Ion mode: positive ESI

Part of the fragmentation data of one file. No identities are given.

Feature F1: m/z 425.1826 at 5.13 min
{59.058, 24} / {89.058, 20} / {121.101, 20} / {147.062, 24} / {250.078, 20} / {278.100, 24} / {295.127, 100} / {353.961, 20} / {407.177, 24}

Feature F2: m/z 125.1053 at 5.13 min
{42.033, 67} / {62.999, 29} / {81.063, 33} / {93.009, 100} / {97.045, 67} / {108.068, 33}

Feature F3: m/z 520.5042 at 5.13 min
{124.993, 2} / {184.073, 100} / {336.328, 9} / {400.356, 4} / {502.498, 43} / {502.529, 4} / {520.510, 21}

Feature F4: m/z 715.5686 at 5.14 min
{206.186, 4} / {208.208, 4} / {528.519, 7} / {556.546, 23} / {574.465, 5} / {574.495, 11} / {574.546, 100} / {654.516, 4} / {697.513, 4} / {697.554, 9}

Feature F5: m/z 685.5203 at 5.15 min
{164.004, 8} / {207.027, 8} / {221.077, 8} / {221.081, 25} / {341.016, 17} / {342.001, 17} / {355.060, 25} / {356.076, 42} / {407.138, 7} / {429.069, 33} / {430.084, 100} / {431.100, 17} / {440.378, 7} / {456.402, 17} / {527.214, 7} / {544.530, 17} / {642.439, 17} / {667.216, 7} / {685.514, 80}

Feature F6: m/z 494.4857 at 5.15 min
{76.040, 21} / {131.083, 24} / {136.061, 50} / {192.072, 21} / {197.022, 50} / {245.212, 21} / {263.238, 24} / {282.082, 21} / {335.262, 75} / {337.268, 100} / {339.278, 24} / {389.029, 21} / {494.481, 75}

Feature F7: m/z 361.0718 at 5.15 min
{86.063, 21} / {104.039, 21} / {197.975, 21} / {255.124, 21} / {343.068, 24} / {361.067, 100}

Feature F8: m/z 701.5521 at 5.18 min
{167.945, 3} / {208.204, 6} / {530.465, 3} / {530.517, 15} / {542.473, 3} / {542.512, 17} / {548.541, 52} / {560.548, 100} / {608.231, 3} / {658.448, 3} / {671.571, 6} / {683.566, 12} / {701.561, 6}

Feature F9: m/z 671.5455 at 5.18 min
{182.077, 17} / {208.216, 40} / {398.299, 17} / {522.480, 20} / {522.528, 80} / {530.507, 100} / {573.544, 17} / {645.475, 17} / {671.542, 80}

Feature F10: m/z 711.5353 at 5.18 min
{59.064, 1} / {120.973, 1} / {164.011, 7} / {530.482, 1} / {530.527, 4} / {548.524, 30} / {570.515, 30} / {588.520, 3} / {650.500, 1} / {653.426, 3} / {668.507, 12} / {671.535, 4} / {711.543, 100}

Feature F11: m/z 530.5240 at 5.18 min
{201.692, 43} / {432.253, 43} / {530.516, 100}

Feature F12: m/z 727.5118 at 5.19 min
{59.063, 14} / {179.978, 7} / {179.984, 21} / {558.004, 6} / {573.465, 7} / {573.501, 14} / {574.540, 14} / {586.490, 14} / {666.496, 7} / {710.597, 6} / {727.516, 100}

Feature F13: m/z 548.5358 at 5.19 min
{57.072, 5} / {86.103, 5} / {121.100, 5} / {155.136, 5} / {197.985, 12} / {204.011, 5} / {208.208, 12} / {345.254, 5} / {364.353, 18} / {407.271, 5} / {515.167, 5} / {530.533, 100} / {530.595, 12} / {548.538, 95}

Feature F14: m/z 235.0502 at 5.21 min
{45.033, 11} / {55.055, 12} / {75.024, 11} / {99.049, 12} / {103.011, 12} / {111.043, 25} / {112.049, 51} / {123.023, 11} / {148.019, 12} / {149.090, 11} / {156.072, 51} / {163.031, 38} / {176.018, 12} / {179.109, 25} / {195.000, 11} / {217.049, 100}

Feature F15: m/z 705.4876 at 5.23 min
{154.095, 3} / {184.071, 11} / {506.477, 3} / {546.411, 4} / {564.480, 4} / {564.517, 7} / {564.577, 7} / {681.455, 4} / {703.260, 4} / {705.483, 100}

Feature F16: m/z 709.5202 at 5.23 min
{224.200, 4} / {544.337, 4} / {568.450, 4} / {568.497, 36} / {586.480, 4} / {666.477, 18} / {691.503, 9} / {709.512, 100}

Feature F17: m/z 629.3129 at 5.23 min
{104.107, 6} / {146.979, 6} / {208.204, 13} / {303.940, 6} / {339.283, 6} / {446.123, 6} / {485.260, 19} / {485.287, 32} / {542.630, 6} / {544.334, 60} / {544.347, 100}

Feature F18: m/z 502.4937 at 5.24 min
{101.051, 100} / {313.277, 87} / {459.140, 87}

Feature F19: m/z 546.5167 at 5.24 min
{93.073, 9} / {109.106, 9} / {136.053, 18} / {184.071, 100} / {185.081, 18} / {268.102, 26} / {487.267, 18} / {520.506, 9} / {528.502, 26}

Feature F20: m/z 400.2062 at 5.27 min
{59.060, 100} / {203.168, 6} / {364.221, 6} / {382.131, 7}

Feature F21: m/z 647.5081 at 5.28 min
{131.036, 7} / {208.210, 23} / {222.217, 8} / {461.303, 7} / {488.485, 39} / {506.420, 8} / {506.490, 100} / {562.309, 7} / {586.435, 16} / {586.466, 16} / {629.429, 8} / {629.499, 16}

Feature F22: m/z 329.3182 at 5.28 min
{98.984, 100} / {268.261, 70}

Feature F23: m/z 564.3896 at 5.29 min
{146.979, 6} / {149.129, 3} / {161.133, 3} / {208.210, 3} / {381.239, 13} / {461.174, 3} / {461.192, 6} / {505.206, 3} / {505.234, 13} / {520.207, 3} / {562.626, 6} / {564.387, 100}

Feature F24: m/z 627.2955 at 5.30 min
{93.079, 4} / {145.048, 4} / {261.830, 4} / {285.179, 9} / {406.736, 4} / {451.269, 4} / {483.241, 17} / {527.316, 13} / {529.516, 4} / {542.319, 100} / {542.372, 9} / {558.785, 4} / {584.375, 4}

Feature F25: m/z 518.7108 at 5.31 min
{146.982, 7} / {184.072, 100} / {313.265, 3} / {459.237, 12} / {500.322, 3}

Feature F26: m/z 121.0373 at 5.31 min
{57.027, 24} / {57.033, 75} / {65.000, 24} / {65.036, 50} / {66.032, 75} / {81.037, 24} / {81.043, 100} / {83.934, 75} / {93.041, 75}

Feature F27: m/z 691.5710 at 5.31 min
{550.489, 3} / {550.552, 100}

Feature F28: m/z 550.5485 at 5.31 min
{184.072, 28} / {207.042, 6} / {235.131, 5} / {532.521, 11} / {550.549, 100}

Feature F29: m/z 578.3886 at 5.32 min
{184.071, 100} / {502.318, 2} / {502.331, 2} / {520.331, 29}

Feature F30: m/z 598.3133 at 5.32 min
{137.126, 3} / {184.081, 11} / {244.044, 7} / {262.055, 100} / {289.077, 3} / {337.281, 7} / {362.078, 4} / {483.219, 4} / {483.253, 11} / {542.330, 7}

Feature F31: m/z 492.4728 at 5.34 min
{67.052, 20} / {81.068, 40} / {123.116, 17} / {149.131, 17} / {208.199, 20} / {263.203, 17} / {308.279, 20} / {308.289, 40} / {335.254, 60} / {474.428, 20} / {474.459, 100} / {475.278, 17} / {492.467, 40}

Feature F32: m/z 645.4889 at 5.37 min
{117.083, 8} / {157.095, 8} / {184.068, 29} / {206.184, 9} / {206.190, 19} / {341.159, 8} / {439.384, 8} / {486.465, 100} / {494.321, 19} / {504.509, 29} / {544.307, 9} / {602.444, 8}

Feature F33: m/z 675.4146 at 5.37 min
{134.095, 1} / {516.467, 1} / {522.509, 2} / {534.469, 2} / {534.492, 4} / {534.518, 7} / {657.527, 1} / {675.412, 100}

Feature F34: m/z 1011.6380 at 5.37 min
{457.208, 2} / {503.289, 2} / {516.341, 2} / {518.312, 8} / {532.278, 14} / {1009.164, 2} / {1011.630, 81} / {1011.638, 100}

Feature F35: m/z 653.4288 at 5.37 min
{169.132, 4} / {296.196, 6} / {353.218, 12} / {367.231, 4} / {396.258, 9} / {409.272, 4} / {410.243, 6} / {424.248, 37} / {426.296, 4} / {466.300, 9} / {483.312, 6} / {495.329, 17} / {505.316, 6} / {523.295, 46} / {523.324, 100} / {537.333, 5} / {591.364, 5} / {591.385, 6} / {608.408, 29} / {618.368, 6} / {618.392, 22} / {636.413, 85}

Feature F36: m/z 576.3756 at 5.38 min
{184.073, 100} / {459.257, 2} / {500.324, 4} / {518.301, 5} / {518.317, 26}

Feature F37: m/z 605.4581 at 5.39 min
{104.102, 9} / {169.076, 8} / {184.077, 18} / {263.046, 8} / {446.401, 9} / {446.440, 35} / {448.362, 8} / {464.451, 100} / {516.495, 8} / {544.429, 18} / {570.351, 8}

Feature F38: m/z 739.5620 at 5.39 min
{522.521, 100} / {598.500, 100} / {696.483, 20} / {696.516, 60}

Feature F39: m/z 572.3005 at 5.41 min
{59.061, 3} / {196.205, 3} / {262.048, 100} / {389.232, 3} / {412.213, 9} / {474.455, 3} / {496.352, 6} / {522.318, 3}

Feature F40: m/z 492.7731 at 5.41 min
{55.056, 4} / {85.092, 3} / {95.085, 8} / {172.169, 3} / {184.073, 16} / {185.080, 4} / {308.296, 16} / {339.291, 100} / {432.114, 3} / {474.481, 22}

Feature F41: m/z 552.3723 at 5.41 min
{104.109, 5} / {184.072, 100} / {476.316, 3} / {494.319, 20}

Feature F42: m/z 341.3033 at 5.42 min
{41.039, 49} / {57.068, 100} / {71.082, 49} / {95.087, 100} / {103.078, 43} / {136.059, 49} / {140.081, 43} / {166.083, 100} / {215.029, 100} / {251.040, 43} / {265.054, 49} / {307.139, 49}

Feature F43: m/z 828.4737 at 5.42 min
{105.069, 3} / {177.124, 3} / {207.995, 14} / {267.208, 3} / {359.239, 3} / {359.265, 17} / {501.364, 3} / {601.519, 3} / {643.425, 10} / {643.486, 100} / {693.069, 3} / {741.456, 7} / {825.830, 3} / {828.480, 62}

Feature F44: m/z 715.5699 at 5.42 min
{206.192, 6} / {208.203, 6} / {494.480, 5} / {556.536, 41} / {574.556, 100} / {654.487, 3} / {654.545, 2} / {697.517, 3} / {697.565, 16}

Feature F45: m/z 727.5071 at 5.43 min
{179.983, 15} / {184.071, 4} / {184.075, 8} / {476.311, 4} / {494.329, 8} / {568.521, 4} / {586.481, 4} / {651.417, 3} / {684.451, 4} / {684.495, 8} / {727.505, 100}

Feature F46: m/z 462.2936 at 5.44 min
{59.062, 6} / {73.047, 36} / {136.064, 6} / {147.066, 14} / {197.026, 2} / {234.204, 2} / {324.989, 6} / {340.986, 3} / {341.027, 100} / {429.079, 11}

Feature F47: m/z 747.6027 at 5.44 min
{106.083, 4} / {502.310, 4} / {530.527, 8} / {548.535, 100} / {567.441, 4} / {589.487, 4} / {606.542, 31} / {646.482, 4} / {671.540, 13} / {689.550, 21} / {703.496, 4}

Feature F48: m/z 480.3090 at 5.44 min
{83.086, 2} / {95.085, 3} / {339.270, 3} / {339.291, 100}

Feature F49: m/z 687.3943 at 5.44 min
{206.188, 45} / {364.359, 2} / {528.507, 100} / {546.530, 27} / {669.516, 7}

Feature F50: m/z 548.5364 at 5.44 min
{104.107, 3} / {121.098, 4} / {184.077, 46} / {208.202, 4} / {284.109, 3} / {364.364, 16} / {488.296, 3} / {530.524, 100} / {548.538, 67}

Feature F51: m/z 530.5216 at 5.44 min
{81.070, 87} / {146.991, 87} / {208.198, 100} / {283.255, 87} / {353.138, 87} / {471.231, 100}

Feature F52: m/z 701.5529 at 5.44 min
{206.193, 3} / {208.206, 12} / {530.531, 15} / {542.510, 11} / {542.520, 19} / {548.509, 3} / {548.545, 72} / {560.545, 100} / {628.501, 4} / {640.504, 4} / {640.536, 3} / {671.536, 4} / {683.530, 7} / {683.559, 8}

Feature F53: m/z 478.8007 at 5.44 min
{44.047, 3} / {67.055, 6} / {69.071, 4} / {81.069, 6} / {83.082, 3} / {95.081, 3} / {95.083, 7} / {97.099, 4} / {109.101, 3} / {111.111, 3} / {123.112, 3} / {137.135, 3} / {198.045, 3} / {264.238, 3} / {336.223, 3} / {337.268, 83} / {338.274, 100}

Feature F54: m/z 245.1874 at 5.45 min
{59.059, 7} / {69.070, 3} / {86.096, 100} / {115.037, 3}

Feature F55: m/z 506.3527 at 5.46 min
{46.066, 9} / {86.093, 20} / {152.004, 9} / {164.000, 10} / {184.073, 30} / {334.250, 9} / {447.284, 20} / {500.522, 9} / {506.347, 100}

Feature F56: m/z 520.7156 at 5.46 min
{86.094, 5} / {104.106, 22} / {184.072, 100} / {502.329, 3}

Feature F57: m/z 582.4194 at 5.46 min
{104.107, 28} / {184.073, 39} / {506.354, 11} / {524.367, 100}

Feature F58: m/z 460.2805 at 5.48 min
{44.048, 60} / {59.061, 20} / {71.085, 17} / {81.072, 40} / {93.068, 60} / {121.100, 17} / {182.186, 17} / {215.177, 17} / {288.250, 20} / {288.264, 100} / {306.280, 80} / {423.035, 17} / {442.247, 40}

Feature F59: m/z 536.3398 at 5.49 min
{59.060, 25} / {73.048, 4} / {104.107, 29} / {147.065, 16} / {184.073, 100} / {221.085, 4} / {223.063, 4} / {258.115, 3} / {281.044, 52} / {281.051, 79} / {326.946, 3} / {326.969, 6} / {337.268, 13} / {339.285, 4} / {341.019, 12} / {395.359, 4} / {415.018, 11} / {503.111, 6} / {504.329, 8} / {518.327, 5} / {522.349, 31} / {522.368, 15}

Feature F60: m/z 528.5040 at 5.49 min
{89.057, 13} / {95.084, 15} / {179.126, 13} / {184.072, 98} / {195.133, 15} / {206.191, 100} / {387.253, 15} / {451.292, 13} / {467.302, 15} / {470.291, 15} / {482.297, 13} / {496.293, 15} / {528.502, 82}

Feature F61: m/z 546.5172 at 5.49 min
{81.070, 3} / {86.096, 6} / {95.090, 3} / {104.106, 70} / {146.982, 10} / {184.071, 6} / {206.191, 7} / {341.304, 4} / {364.356, 6} / {443.256, 3} / {487.277, 100} / {528.519, 29} / {546.519, 4}

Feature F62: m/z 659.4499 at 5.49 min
{189.166, 3} / {206.188, 71} / {336.326, 2} / {500.484, 100} / {518.486, 23} / {641.493, 5}

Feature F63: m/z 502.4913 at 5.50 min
{44.048, 66} / {57.068, 5} / {86.094, 5} / {91.049, 5} / {93.077, 5} / {98.982, 9} / {104.108, 9} / {120.967, 14} / {121.101, 9} / {129.076, 5} / {133.097, 5} / {203.182, 9} / {208.199, 9} / {330.281, 9} / {336.335, 14} / {339.287, 14} / {361.247, 9} / {361.274, 64} / {441.234, 18} / {459.246, 100} / {484.279, 9} / {502.493, 27}
